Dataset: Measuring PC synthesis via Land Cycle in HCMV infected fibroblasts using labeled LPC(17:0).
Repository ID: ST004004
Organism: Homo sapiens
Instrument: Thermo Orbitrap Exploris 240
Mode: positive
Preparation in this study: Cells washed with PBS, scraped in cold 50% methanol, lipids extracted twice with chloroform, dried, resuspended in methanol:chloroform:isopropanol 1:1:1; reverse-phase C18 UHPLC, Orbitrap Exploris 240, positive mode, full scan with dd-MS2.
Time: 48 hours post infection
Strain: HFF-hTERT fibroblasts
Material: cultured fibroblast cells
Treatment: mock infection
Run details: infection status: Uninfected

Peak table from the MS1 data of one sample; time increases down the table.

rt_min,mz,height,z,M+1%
5.10,762.2190,8.7e4,-,-
5.10,674.4397,6.9e4,-,-
5.10,700.4560,6.4e4,-,-
5.10,269.2667,5.3e4,-,-
5.11,374.3629,3.3e5,1,31
5.11,326.3053,2.7e5,1,18
5.11,504.3060,2.0e5,1,33
5.11,336.3262,1.6e5,-,-
5.11,670.4895,1.4e5,-,-
5.11,496.4207,1.4e5,1,35
5.11,690.4707,9.7e4,1,60
5.11,692.4497,8.9e4,1,50
5.11,452.3135,8.6e4,-,-
5.11,774.5951,8.2e4,-,-
5.11,557.4136,7.3e4,-,-
5.11,294.2792,7.1e4,-,-
5.11,440.3578,6.6e4,-,-
5.11,579.4265,6.5e4,2,69
5.11,357.3839,6.3e4,-,-
5.11,712.4760,5.9e4,-,-
5.12,622.4080,2.7e5,1,37
5.12,376.3187,8.6e4,-,-
5.12,717.5071,7.6e4,-,-
5.12,254.2481,7.1e4,-,-
5.12,434.3393,5.9e4,-,-
5.12,1062.3398,5.2e4,-,-
5.13,664.4550,3.7e5,-,-
5.13,268.2636,2.6e5,-,-
5.13,354.3367,2.0e5,-,-
5.13,650.4988,1.3e5,1,53
5.13,730.5676,1.1e5,1,35
5.13,341.2686,7.7e4,-,-
5.14,535.3968,5.9e5,-,-
5.14,526.2883,1.1e5,-,-
5.14,608.5225,8.3e4,-,-
5.15,482.3241,4.1e5,1,29
5.15,393.2784,6.0e4,-,-
5.16,669.4862,3.6e5,-,-
5.16,401.2444,2.7e5,-,-
5.16,239.2370,1.7e5,1,25
5.16,423.2695,1.4e5,-,-
5.16,626.2348,6.5e4,-,-
5.16,505.2059,6.4e4,-,-
5.16,485.2729,5.4e4,-,-
5.16,418.3143,5.2e4,-,-
5.17,529.4022,2.3e5,1,38
5.17,683.5433,2.3e5,1,50
5.17,536.4002,2.0e5,1,27
5.17,600.5197,1.8e5,1,52
5.17,369.2401,1.4e5,1,21
5.17,415.2368,1.3e5,1,44
5.17,665.4583,1.3e5,-,-
5.17,546.3532,1.1e5,1,33
5.17,537.5352,8.1e4,-,-
5.17,437.2187,6.4e4,-,-
5.18,374.3072,4.7e5,1,22
5.18,379.2626,3.9e5,1,20
5.18,367.3318,1.8e5,-,-
5.18,606.4727,1.6e5,1,41
5.18,357.2806,1.6e5,1,24
5.18,458.4008,1.6e5,-,-
5.18,432.4048,1.4e5,-,-
5.18,373.3108,1.2e5,-,-
5.18,452.3945,1.2e5,-,-
5.18,686.5415,8.9e4,1,50
5.18,709.5404,7.9e4,-,-
5.18,421.3095,7.9e4,-,-
5.18,560.3347,6.9e4,-,-
5.18,422.2733,6.7e4,-,-
5.18,702.4705,6.5e4,-,-
5.18,502.4095,6.3e4,-,-
5.18,573.4916,6.2e4,-,-
5.19,397.2731,1.1e5,1,31
5.19,483.2240,1.1e5,-,-
5.19,348.3109,9.5e4,-,-
5.19,400.2483,7.8e4,-,-
5.19,752.5075,7.3e4,1,65
5.19,770.6669,6.8e4,-,-
5.19,402.2481,6.2e4,-,-
5.20,257.2477,2.6e5,1,23
5.20,397.3313,2.2e5,1,29
5.20,642.5151,1.0e5,1,34
5.21,680.4499,2.0e5,1,43
5.21,572.4885,1.4e5,-,-
5.21,378.2664,1.1e5,-,-
5.21,388.3229,9.4e4,-,-
5.21,682.4650,8.9e4,1,42
5.21,383.3997,8.1e4,-,-
5.21,416.3541,7.6e4,-,-
5.21,557.5254,7.4e4,-,-
5.21,459.4044,6.2e4,-,-
5.23,304.2611,2.7e5,1,18
5.23,705.4897,1.1e5,-,-
5.23,273.0910,1.1e5,-,-
5.23,496.3761,5.7e4,-,-
5.23,347.3155,5.4e4,-,-
5.24,343.1693,1.6e5,-,-
5.24,439.3977,8.6e4,-,-
5.24,423.3946,5.4e4,-,-
5.25,247.2420,7.0e4,-,-
